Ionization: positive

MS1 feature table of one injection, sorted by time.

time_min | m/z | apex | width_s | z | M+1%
0.06 | 185.023 | 7.9e3 | 5 | - | -
0.06 | 239.969 | 4.3e3 | 6 | - | -
0.06 | 129.980 | 3.5e3 | 10 | - | -
0.06 | 325.922 | 2.6e3 | 5 | - | -
0.07 | 167.013 | 1.4e4 | 7 | - | -
0.07 | 81.520 | 3.0e3 | 6 | - | -
0.07 | 172.957 | 2.9e3 | 10 | - | -
0.07 | 102.013 | 2.2e3 | 3 | - | -
0.07 | 126.989 | 4.0e3 | 8 | - | -
0.08 | 184.004 | 7.1e3 | 12 | - | -
0.09 | 307.911 | 3.3e3 | 14 | - | -
0.11 | 274.968 | 3.3e3 | 5 | - | -
0.12 | 216.086 | 2.7e3 | 4 | - | -
0.12 | 198.944 | 2.4e3 | 5 | - | -
0.12 | 357.086 | 2.6e3 | 3 | - | -
0.13 | 220.166 | 3.4e3 | 3 | - | -
0.13 | 273.955 | 1.2e4 | 5 | - | -
0.13 | 282.907 | 2.2e3 | 3 | - | -
0.14 | 236.999 | 3.2e3 | 1 | - | -
0.14 | 241.979 | 3.1e3 | 12 | - | -
0.15 | 232.930 | 5.0e3 | 3 | - | -
0.16 | 230.893 | 2.9e3 | 3 | - | -
0.18 | 357.086 | 3.0e3 | 4 | - | -
0.20 | 325.919 | 2.7e3 | 9 | - | -
0.20 | 185.116 | 6.0e3 | 10 | - | -
0.20 | 167.552 | 3.4e3 | 3 | - | -
0.21 | 229.139 | 2.1e3 | 3 | - | -
0.22 | 230.889 | 3.0e3 | 4 | - | -
0.22 | 218.154 | 1.3e4 | 15 | - | -
0.23 | 216.086 | 2.7e3 | 8 | - | -
0.23 | 249.918 | 2.1e3 | 12 | - | -
0.23 | 255.010 | 3.1e3 | 12 | - | -
0.23 | 101.949 | 2.5e3 | 13 | - | -
0.24 | 232.930 | 5.1e3 | 5 | - | -
0.24 | 220.166 | 3.7e3 | 2 | - | -
0.24 | 146.976 | 2.7e3 | 3 | - | -
0.25 | 231.910 | 4.6e3 | 7 | - | -
0.25 | 301.078 | 2.3e3 | 6 | - | -
0.26 | 232.927 | 5.1e3 | 4 | - | -
0.26 | 98.961 | 3.8e3 | 2 | - | -
0.26 | 271.916 | 3.6e3 | 7 | - | -
0.26 | 173.001 | 2.6e3 | 6 | - | -
0.26 | 249.918 | 2.1e3 | 12 | - | -
0.27 | 273.955 | 1.3e4 | 3 | - | -
0.28 | 230.889 | 3.3e3 | 2 | - | -
0.28 | 295.121 | 2.1e3 | 2 | - | -
0.29 | 203.226 | 8.4e3 | 2 | - | -
0.30 | 129.138 | 8.8e3 | 2 | 1 | 9
0.30 | 146.166 | 8.8e3 | 2 | - | -
0.30 | 145.008 | 7.4e3 | 2 | - | -
0.30 | 215.224 | 7.3e3 | 3 | 1 | 13
0.30 | 274.968 | 6.8e3 | 2 | - | -
0.30 | 112.111 | 6.5e3 | 3 | - | -
0.30 | 168.025 | 5.5e3 | 2 | - | -
0.30 | 204.048 | 5.4e3 | 2 | - | -
0.30 | 186.036 | 4.2e3 | 2 | - | -
0.30 | 239.035 | 3.9e3 | 2 | - | -
0.30 | 177.571 | 3.1e3 | 2 | - | -
0.30 | 100.546 | 2.2e3 | 2 | - | -
0.31 | 146.030 | 1.6e4 | 2 | - | -
0.31 | 169.046 | 1.5e4 | 1 | - | -
0.31 | 262.010 | 1.3e4 | 1 | - | -
0.31 | 126.997 | 8.6e3 | 2 | - | -
0.31 | 323.094 | 8.0e3 | 2 | 1 | 28
0.31 | 216.953 | 7.4e3 | 2 | 1 | 22
0.31 | 300.077 | 7.4e3 | 2 | - | -
0.31 | 341.103 | 7.2e3 | 2 | - | -
0.31 | 168.566 | 7.0e3 | 2 | - | -
0.31 | 302.041 | 6.7e3 | 1 | - | -
0.31 | 303.037 | 6.4e3 | 1 | - | -
0.31 | 200.975 | 6.3e3 | 1 | - | -
0.31 | 159.560 | 5.1e3 | 2 | - | -
0.31 | 73.532 | 3.9e3 | 2 | - | -
0.31 | 195.994 | 3.1e3 | 1 | - | -
0.31 | 83.014 | 2.9e3 | 2 | - | -
0.31 | 197.992 | 2.6e3 | 1 | - | -
0.31 | 100.024 | 2.4e3 | 1 | - | -
0.31 | 171.044 | 2.4e3 | 1 | - | -
0.31 | 68.983 | 2.1e3 | 2 | - | -
0.31 | 82.537 | 2.1e3 | 2 | - | -
0.31 | 216.950 | 7.8e3 | 2 | 1 | 21
0.31 | 299.045 | 4.6e3 | 2 | - | -
0.31 | 342.102 | 3.8e3 | 1 | - | -
0.32 | 84.080 | 1.2e4 | 1 | - | -
0.32 | 317.054 | 2.9e3 | 1 | - | -
0.32 | 350.893 | 2.5e3 | 1 | - | -
0.32 | 310.188 | 2.2e3 | 2 | - | -
0.32 | 236.907 | 1.3e4 | 1 | - | -
0.32 | 540.976 | 8.7e3 | 1 | - | -
0.32 | 424.898 | 8.3e3 | 1 | - | -
0.32 | 169.096 | 8.2e3 | 1 | - | -
0.32 | 492.886 | 3.0e3 | 1 | - | -
0.32 | 139.914 | 2.5e3 | 2 | - | -
0.32 | 560.874 | 2.2e3 | 2 | - | -
0.33 | 440.874 | 1.5e4 | 1 | 1 | 13
0.33 | 158.965 | 1.3e4 | 1 | - | -
0.33 | 456.848 | 1.2e4 | 1 | - | -
0.33 | 327.056 | 1.1e4 | 1 | - | -
0.33 | 546.995 | 8.8e3 | 1 | - | -
0.33 | 472.824 | 7.7e3 | 2 | - | -
0.33 | 524.837 | 7.7e3 | 1 | - | -
0.33 | 188.175 | 7.5e3 | 2 | - | -
0.33 | 200.042 | 6.7e3 | 1 | - | -
0.33 | 540.815 | 6.7e3 | 1 | - | -
0.33 | 592.825 | 6.2e3 | 2 | - | -
0.33 | 361.002 | 6.0e3 | 2 | - | -
0.33 | 660.813 | 6.0e3 | 1 | - | -
0.33 | 608.804 | 5.4e3 | 1 | - | -
0.33 | 388.858 | 5.2e3 | 1 | - | -
0.33 | 576.851 | 4.7e3 | 1 | - | -
0.33 | 209.049 | 4.5e3 | 1 | - | -
0.33 | 189.160 | 4.2e3 | 1 | - | -
0.33 | 596.916 | 2.9e3 | 1 | - | -
0.33 | 178.058 | 2.9e3 | 2 | - | -
0.33 | 760.747 | 2.6e3 | 1 | - | -
0.33 | 358.836 | 1.6e4 | 1 | - | -
0.33 | 850.728 | 1.5e4 | 1 | - | -
0.33 | 834.755 | 1.5e4 | 1 | - | -
0.33 | 428.822 | 1.3e4 | 1 | - | -
0.33 | 106.950 | 1.1e4 | 2 | - | -
0.33 | 292.849 | 1.0e4 | 1 | - | -
0.33 | 632.790 | 9.5e3 | 1 | - | -
0.33 | 514.881 | 9.4e3 | 1 | - | -
0.33 | 798.715 | 9.4e3 | 1 | - | -
0.33 | 464.866 | 9.2e3 | 1 | - | -
0.33 | 396.876 | 8.6e3 | 1 | - | -
0.33 | 902.748 | 8.0e3 | 1 | - | -
0.33 | 582.870 | 5.8e3 | 1 | - | -
0.33 | 716.756 | 5.4e3 | 1 | - | -
0.33 | 367.965 | 4.4e3 | 1 | - | -
0.33 | 684.806 | 4.1e3 | 1 | - | -
0.33 | 310.915 | 3.7e3 | 1 | - | -
0.33 | 376.977 | 3.3e3 | 2 | - | -
0.33 | 427.836 | 2.6e3 | 2 | - | -
0.34 | 387.009 | 9.4e3 | 1 | - | -
0.34 | 459.859 | 6.3e3 | 1 | - | -
0.34 | 197.101 | 4.0e3 | 2 | - | -
0.34 | 179.092 | 2.5e3 | 2 | - | -
0.34 | 196.878 | 1.6e4 | 2 | - | -
0.34 | 203.933 | 1.6e4 | 1 | - | -
0.34 | 212.852 | 1.3e4 | 1 | - | -
0.34 | 228.038 | 1.2e4 | 2 | - | -
0.34 | 213.077 | 8.9e3 | 2 | - | -
0.34 | 198.876 | 2.3e3 | 2 | - | -
0.35 | 366.907 | 8.8e3 | 1 | - | -
0.35 | 180.904 | 8.2e3 | 2 | - | -
0.35 | 406.984 | 6.0e3 | 1 | - | -
0.35 | 157.107 | 2.4e3 | 1 | - | -
0.35 | 187.957 | 2.4e3 | 2 | - | -
0.35 | 156.886 | 2.1e3 | 1 | - | -
0.35 | 479.959 | 1.5e4 | 1 | - | -
0.35 | 495.934 | 1.5e4 | 1 | 1 | 13
0.35 | 137.071 | 1.4e4 | 2 | - | -
0.35 | 110.071 | 1.4e4 | 2 | - | -
0.35 | 158.092 | 1.3e4 | 1 | - | -
0.35 | 316.986 | 1.1e4 | 2 | - | -
0.35 | 516.033 | 8.0e3 | 1 | - | -
0.35 | 189.135 | 7.3e3 | 1 | - | -
0.35 | 331.072 | 7.1e3 | 1 | - | -
0.35 | 350.930 | 6.3e3 | 1 | - | -
0.35 | 169.059 | 5.6e3 | 1 | - | -
0.35 | 250.096 | 5.5e3 | 2 | - | -
0.35 | 334.955 | 4.7e3 | 1 | - | -
0.35 | 151.048 | 4.5e3 | 2 | - | -
0.35 | 341.992 | 3.8e3 | 2 | - | -
0.35 | 217.940 | 3.0e3 | 2 | - | -
0.35 | 436.946 | 2.2e3 | 1 | - | -
0.35 | 304.164 | 2.1e3 | 2 | - | -
0.36 | 124.999 | 1.4e4 | 1 | - | -
0.36 | 467.978 | 1.3e4 | 1 | - | -
0.36 | 430.015 | 1.2e4 | 1 | - | -
0.36 | 445.997 | 1.0e4 | 2 | - | -
0.36 | 483.952 | 1.0e4 | 2 | - | -
0.36 | 305.004 | 9.9e3 | 3 | - | -
0.36 | 336.951 | 9.6e3 | 2 | - | -
0.36 | 451.997 | 7.7e3 | 1 | - | -
0.36 | 435.994 | 6.8e3 | 1 | - | -
0.36 | 614.974 | 6.6e3 | 2 | - | -
0.36 | 630.953 | 6.1e3 | 2 | - | -
0.36 | 305.920 | 5.9e3 | 2 | - | -
0.36 | 420.018 | 5.1e3 | 1 | - | -
0.36 | 321.894 | 4.8e3 | 2 | - | -
0.36 | 326.014 | 4.1e3 | 2 | - | -
0.36 | 164.009 | 4.0e3 | 1 | - | -
0.36 | 414.006 | 3.7e3 | 1 | - | -
0.36 | 86.096 | 3.3e3 | 1 | - | -
0.36 | 577.014 | 3.0e3 | 1 | - | -
0.36 | 207.998 | 2.9e3 | 2 | - | -
0.36 | 288.985 | 2.8e3 | 2 | - | -
0.36 | 389.130 | 2.8e3 | 2 | - | -
0.36 | 565.034 | 2.7e3 | 2 | - | -
0.36 | 499.925 | 2.7e3 | 1 | - | -
0.36 | 461.965 | 2.7e3 | 3 | - | -
0.36 | 446.904 | 2.2e3 | 2 | - | -
0.36 | 413.123 | 2.1e3 | 2 | - | -
0.36 | 84.044 | 1.6e4 | 2 | - | -
0.36 | 159.077 | 7.8e3 | 2 | - | -
0.36 | 192.025 | 3.4e3 | 3 | - | -
0.36 | 323.220 | 3.2e3 | 2 | - | -
0.36 | 103.038 | 2.6e3 | 2 | - | -
